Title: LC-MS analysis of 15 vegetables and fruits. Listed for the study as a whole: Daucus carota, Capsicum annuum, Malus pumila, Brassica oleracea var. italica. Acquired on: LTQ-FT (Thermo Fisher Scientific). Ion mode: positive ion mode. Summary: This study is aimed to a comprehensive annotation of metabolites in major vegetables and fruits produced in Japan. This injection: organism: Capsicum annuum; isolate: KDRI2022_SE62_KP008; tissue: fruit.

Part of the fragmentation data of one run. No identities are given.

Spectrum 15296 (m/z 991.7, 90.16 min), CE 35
419.3|2; 478.3|27; 496.4|100; 510.5|7; 599.3|9; 625.7|2; 679.4|1; 932.4|2; 945.8|2

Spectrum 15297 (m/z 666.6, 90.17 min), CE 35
287.2|15; 385.1|100; 411.2|11; 439.4|14; 478.5|11; 506.6|14; 517.0|15; 535.3|19; 554.4|22; 581.0|23; 603.2|11; 606.5|11; 610.3|24; 620.5|16; 630.8|16; 642.5|15; 648.3|25; 649.0|11

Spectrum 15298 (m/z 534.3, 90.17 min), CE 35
177.1|2; 241.1|2; 254.2|1; 258.5|5; 259.2|5; 281.4|3; 282.4|5; 297.3|1; 323.5|2; 336.4|2; 449.5|2; 475.1|100; 475.9|2; 476.6|1; 478.6|2; 498.0|1; 516.3|18; 517.2|2

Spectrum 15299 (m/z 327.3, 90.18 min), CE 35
96.9|2; 129.0|2; 130.0|3; 142.9|2; 155.0|3; 157.0|2; 213.1|2; 214.2|5; 228.2|6; 242.2|2; 249.5|3; 250.3|6; 282.3|5; 292.2|3; 296.9|2; 300.2|3; 310.2|100; 311.1|2

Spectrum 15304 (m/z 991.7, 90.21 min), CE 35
478.3|40; 496.4|100; 510.4|4; 599.4|6

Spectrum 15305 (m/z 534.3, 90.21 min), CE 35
184.0|2; 258.7|3; 332.9|3; 340.8|1; 345.3|2; 414.1|2; 432.2|2; 436.5|2; 455.4|2; 457.7|1; 459.2|3; 471.9|2; 473.4|2; 475.3|100; 503.4|4; 515.9|5; 516.5|18; 517.3|7

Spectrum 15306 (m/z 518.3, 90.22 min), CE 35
431.1|2; 459.3|100; 473.2|1; 487.4|2; 500.3|2; 501.2|1

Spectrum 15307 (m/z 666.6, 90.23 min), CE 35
287.1|28; 311.3|16; 331.2|7; 385.2|100; 406.3|15; 408.9|8; 437.7|10; 504.5|9; 527.1|9; 535.2|20; 537.4|10; 554.5|23; 559.7|8; 582.9|8; 609.3|15; 631.4|7; 648.4|27; 649.2|29

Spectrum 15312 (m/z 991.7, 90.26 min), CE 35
478.3|39; 496.3|100; 510.4|5; 562.6|1; 599.3|11; 930.1|1; 932.6|3; 973.0|1

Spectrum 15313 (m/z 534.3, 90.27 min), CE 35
184.1|2; 230.7|2; 258.3|4; 282.3|3; 284.4|5; 296.1|4; 418.4|4; 458.5|4; 465.8|2; 473.1|2; 475.2|100; 486.4|4; 487.6|5; 490.3|3; 502.5|2; 504.9|5; 516.1|23; 533.9|2

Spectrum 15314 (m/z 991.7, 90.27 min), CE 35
419.4|2; 478.4|37; 479.5|15; 496.3|100; 497.4|48; 510.5|3; 511.4|3; 599.4|8; 600.4|5; 933.7|2; 974.5|2

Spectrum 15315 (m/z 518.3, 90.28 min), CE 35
459.3|100; 487.5|2; 500.2|3

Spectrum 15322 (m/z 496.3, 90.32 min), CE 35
184.0|34; 478.3|100

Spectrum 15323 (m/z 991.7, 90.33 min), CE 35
478.4|37; 479.4|21; 496.3|100; 497.4|47; 510.5|7; 511.4|2; 599.3|8; 600.4|3; 933.0|2; 933.8|2; 973.0|1; 974.1|1

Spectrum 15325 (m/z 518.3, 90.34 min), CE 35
286.3|1; 459.3|100; 487.3|3; 500.4|2; 503.6|1

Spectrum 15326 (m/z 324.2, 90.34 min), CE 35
212.0|3; 268.1|100

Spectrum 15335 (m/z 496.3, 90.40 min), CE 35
184.0|34; 478.4|100

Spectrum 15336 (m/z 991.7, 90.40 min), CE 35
419.1|1; 478.4|36; 479.4|8; 496.3|100; 497.3|26; 510.4|8; 511.5|2; 599.3|9; 600.4|2; 932.5|2; 933.8|1

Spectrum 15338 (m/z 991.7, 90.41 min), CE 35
421.3|4; 478.4|33; 479.4|40; 480.4|8; 496.3|97; 497.4|100; 498.4|50; 510.8|5; 511.9|5; 599.2|4; 600.3|9; 601.3|3; 660.0|2; 693.6|3; 836.1|3; 891.4|3; 934.7|4; 975.5|3

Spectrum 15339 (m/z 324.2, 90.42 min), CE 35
212.0|3; 268.1|100; 306.3|1

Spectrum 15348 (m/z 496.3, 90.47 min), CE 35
184.0|35; 478.4|100

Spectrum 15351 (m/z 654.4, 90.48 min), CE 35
204.8|6; 219.0|8; 265.4|8; 313.1|7; 323.3|15; 373.2|77; 383.5|10; 384.2|9; 401.2|11; 440.2|8; 495.4|9; 496.4|10; 523.7|6; 608.0|10; 618.9|23; 622.4|6; 635.5|87; 636.6|100

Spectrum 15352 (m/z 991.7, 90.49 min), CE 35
419.2|3; 420.5|2; 478.4|29; 479.4|27; 480.5|20; 496.3|76; 497.4|100; 498.3|40; 510.3|4; 511.4|6; 512.4|3; 586.4|1; 599.3|10; 600.4|2; 601.3|6; 694.5|1; 775.4|2; 975.6|2

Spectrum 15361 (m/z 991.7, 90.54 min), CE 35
389.5|1; 419.3|3; 478.3|42; 479.4|30; 480.5|14; 496.4|70; 497.4|100; 498.5|45; 510.2|3; 511.4|6; 512.5|4; 513.5|1; 599.4|4; 600.3|5; 601.3|10; 664.3|1; 933.6|2; 973.4|3

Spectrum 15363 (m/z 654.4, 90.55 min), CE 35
247.2|9; 299.0|4; 323.3|13; 355.3|12; 369.3|5; 373.2|66; 383.3|17; 384.6|7; 387.4|6; 389.0|11; 401.3|7; 403.4|10; 439.2|4; 495.4|4; 518.3|5; 620.4|5; 635.6|100; 636.6|86

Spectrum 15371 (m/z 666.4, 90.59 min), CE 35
255.2|5; 306.4|6; 345.2|5; 363.5|9; 377.2|6; 381.2|7; 399.1|100; 502.8|6; 516.6|9; 553.3|12; 609.4|13; 610.5|9; 620.3|11; 621.2|6; 630.9|11; 634.5|6; 647.4|9; 648.3|11

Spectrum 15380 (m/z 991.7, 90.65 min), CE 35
419.2|2; 478.4|39; 496.3|100; 496.9|1; 510.4|8; 599.3|8; 932.6|1; 973.5|2

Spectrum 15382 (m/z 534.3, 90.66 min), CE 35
183.8|4; 258.5|8; 267.8|1; 280.3|2; 282.4|1; 284.5|2; 303.1|1; 460.3|2; 466.7|2; 469.2|2; 471.4|3; 475.2|100; 498.2|1; 503.4|3; 513.1|2; 515.5|6; 516.3|15; 519.0|2

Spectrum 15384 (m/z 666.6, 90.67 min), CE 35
219.3|4; 317.4|2; 319.5|2; 363.4|4; 381.2|4; 385.2|5; 399.2|100; 400.4|2; 453.8|2; 457.6|2; 534.9|3; 550.3|2; 553.2|2; 607.5|2; 610.4|4; 631.0|2; 648.4|5; 649.1|2

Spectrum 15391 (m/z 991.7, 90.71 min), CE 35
419.3|1; 478.4|35; 496.3|100; 510.4|6; 599.3|8; 932.6|3

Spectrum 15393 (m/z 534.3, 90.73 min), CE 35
184.2|2; 195.0|2; 221.5|2; 258.3|4; 282.2|4; 292.4|2; 310.7|2; 320.1|2; 348.1|2; 469.4|3; 475.2|100; 475.8|2; 487.9|3; 490.5|2; 515.2|4; 516.4|16; 517.4|2; 519.0|2

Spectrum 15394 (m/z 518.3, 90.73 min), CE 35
268.6|1; 296.4|1; 344.3|1; 431.4|1; 459.3|100; 487.0|4; 487.6|1; 500.5|4; 501.2|2

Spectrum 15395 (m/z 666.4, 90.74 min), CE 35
233.0|4; 241.2|3; 291.2|4; 345.4|5; 399.1|100; 404.2|7; 518.4|3; 553.4|12; 599.2|6; 608.2|4; 609.2|11; 617.8|3; 619.5|3; 631.3|4; 632.3|5; 643.2|3; 647.9|8; 648.6|16

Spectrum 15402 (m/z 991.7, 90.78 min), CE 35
478.4|38; 496.4|100; 510.4|7; 599.4|7; 932.0|2

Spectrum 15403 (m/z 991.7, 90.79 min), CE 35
419.3|1; 478.4|31; 479.4|9; 496.3|100; 497.4|26; 510.3|5; 511.3|4; 599.3|11; 600.3|3; 932.6|2; 933.8|2; 974.4|3

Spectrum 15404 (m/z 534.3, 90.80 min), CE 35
153.9|2; 175.1|3; 180.1|2; 184.1|7; 185.9|2; 243.3|2; 282.2|2; 283.4|4; 302.1|2; 355.3|2; 400.1|2; 421.8|2; 431.2|2; 475.2|100; 476.5|2; 504.5|2; 516.4|13; 519.0|2

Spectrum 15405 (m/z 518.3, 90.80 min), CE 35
193.0|1; 431.3|1; 443.8|1; 459.3|100; 487.2|10; 500.6|1

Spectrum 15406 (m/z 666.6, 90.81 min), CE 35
278.4|4; 286.9|14; 315.5|8; 345.6|11; 363.5|4; 367.2|5; 379.2|4; 399.2|100; 502.7|14; 535.3|6; 553.2|5; 592.5|5; 609.0|6; 617.3|4; 620.4|7; 631.2|6; 648.6|43; 649.5|5

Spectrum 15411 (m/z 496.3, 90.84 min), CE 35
184.0|36; 478.4|100

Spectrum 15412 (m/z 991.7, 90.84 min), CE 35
419.5|2; 478.3|38; 479.4|10; 496.4|100; 497.4|45; 510.4|9; 511.3|4; 599.4|10; 600.4|5; 674.6|1

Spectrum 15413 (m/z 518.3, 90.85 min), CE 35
263.0|3; 431.3|4; 459.3|100; 472.5|2; 474.1|2; 487.2|9; 500.4|3; 501.2|3; 504.2|1

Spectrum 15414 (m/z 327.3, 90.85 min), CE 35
111.0|2; 128.9|4; 129.9|2; 142.9|3; 144.0|2; 156.0|3; 157.9|2; 200.1|2; 214.1|5; 227.0|3; 228.2|5; 249.6|3; 250.2|6; 282.2|8; 292.4|7; 300.2|2; 309.7|11; 310.4|100

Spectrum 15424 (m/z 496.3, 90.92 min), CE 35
184.1|33; 478.4|100

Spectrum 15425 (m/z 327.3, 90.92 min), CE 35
97.0|2; 143.0|2; 143.9|2; 154.8|3; 170.0|2; 184.1|2; 200.0|2; 213.0|2; 214.2|4; 227.2|2; 228.1|7; 249.4|4; 250.2|8; 282.3|6; 292.2|3; 297.2|2; 309.0|2; 310.2|100

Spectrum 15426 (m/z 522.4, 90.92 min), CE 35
184.0|100; 384.8|2; 478.3|2; 486.5|1; 504.4|59

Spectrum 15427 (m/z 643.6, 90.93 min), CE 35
235.3|10; 278.3|10; 281.0|16; 331.1|11; 335.4|68; 349.0|14; 355.1|17; 356.0|11; 408.9|13; 472.6|12; 513.3|14; 553.3|15; 555.5|20; 556.8|12; 564.5|15; 585.6|14; 607.7|16; 625.4|100

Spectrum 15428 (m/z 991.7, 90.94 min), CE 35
334.3|4; 478.4|31; 479.4|31; 496.3|100; 497.4|86; 511.0|3; 541.5|1; 544.7|2; 599.5|6; 600.4|4; 601.3|3; 858.9|4; 887.3|2; 916.2|2; 925.7|2; 933.8|3; 945.9|3; 973.6|2

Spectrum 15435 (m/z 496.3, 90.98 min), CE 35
184.0|37; 478.4|100

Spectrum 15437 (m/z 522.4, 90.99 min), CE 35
184.0|100; 283.4|1; 500.2|1; 504.4|59; 505.4|3; 522.0|1

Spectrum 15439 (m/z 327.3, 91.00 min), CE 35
97.1|2; 129.0|3; 130.0|2; 132.1|2; 143.0|3; 144.0|2; 155.0|2; 200.1|2; 213.1|3; 214.1|5; 227.2|2; 228.1|6; 249.7|2; 250.3|7; 268.2|2; 282.2|6; 292.1|6; 310.2|100

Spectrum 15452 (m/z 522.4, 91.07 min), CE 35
184.1|100; 324.5|1; 385.1|1; 486.1|2; 504.4|72; 513.6|2

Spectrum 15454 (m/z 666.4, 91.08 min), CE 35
237.1|3; 327.7|3; 333.3|5; 345.2|3; 399.1|100; 415.6|4; 439.7|3; 480.5|7; 499.2|3; 553.1|7; 591.6|3; 609.5|35; 610.2|7; 630.5|5; 643.1|6; 647.6|9; 648.4|13; 649.3|3

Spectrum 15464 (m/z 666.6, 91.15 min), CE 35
233.0|3; 237.3|2; 251.2|1; 254.0|2; 286.9|4; 321.1|1; 345.2|4; 399.1|100; 535.1|3; 552.1|1; 590.6|2; 592.0|2; 620.0|1; 620.8|2; 630.8|5; 631.4|1; 648.8|2; 649.4|1

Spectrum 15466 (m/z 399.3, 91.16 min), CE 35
127.0|26; 144.9|41; 171.1|7; 185.1|8; 217.2|11; 219.2|21; 235.2|8; 237.2|55; 255.0|27; 291.4|7; 303.1|7; 317.2|17; 321.3|10; 327.3|17; 333.2|51; 345.3|100; 363.2|29; 381.2|63

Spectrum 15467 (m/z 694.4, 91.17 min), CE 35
267.3|1; 288.0|1; 319.3|2; 331.2|3; 349.2|4; 408.6|2; 427.1|33; 428.3|1; 494.7|2; 504.0|1; 607.5|3; 630.0|2; 658.4|8; 659.1|2; 663.4|100; 667.5|2; 675.9|6; 676.7|2

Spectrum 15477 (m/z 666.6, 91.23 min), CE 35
219.1|3; 232.9|6; 237.3|3; 287.2|6; 345.4|4; 354.9|2; 381.3|5; 399.2|100; 428.2|2; 432.9|2; 458.5|2; 554.4|2; 607.2|3; 609.4|2; 617.1|3; 623.5|2; 631.0|11; 648.4|6

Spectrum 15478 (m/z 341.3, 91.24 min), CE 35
107.0|2; 109.0|2; 120.9|3; 135.0|3; 143.0|5; 149.1|3; 159.0|3; 169.1|4; 173.0|4; 183.0|2; 187.1|3; 223.1|2; 247.3|6; 295.3|2; 299.2|2; 305.3|4; 313.4|2; 323.2|100

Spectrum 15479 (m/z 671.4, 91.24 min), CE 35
273.2|1; 365.2|1; 379.4|1; 415.2|1; 419.3|2; 421.3|100; 435.2|2; 439.4|5; 461.3|2; 491.5|1; 513.8|1; 554.0|1; 567.2|4; 613.7|1; 626.7|2; 639.0|1; 652.8|4; 653.5|9

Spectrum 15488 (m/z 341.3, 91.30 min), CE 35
107.0|2; 120.9|4; 135.0|3; 143.0|5; 149.1|3; 159.0|3; 169.0|4; 173.1|6; 183.0|2; 187.0|4; 223.1|2; 245.2|3; 247.2|5; 295.3|2; 299.2|2; 305.3|5; 313.3|4; 323.2|100

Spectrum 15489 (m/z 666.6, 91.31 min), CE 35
232.9|5; 287.1|6; 345.4|13; 399.2|100; 535.1|4; 548.5|2; 554.0|5; 606.1|3; 608.7|2; 609.5|3; 610.4|8; 625.4|3; 630.3|10; 631.1|9; 634.6|2; 643.1|3; 647.8|5; 648.6|5
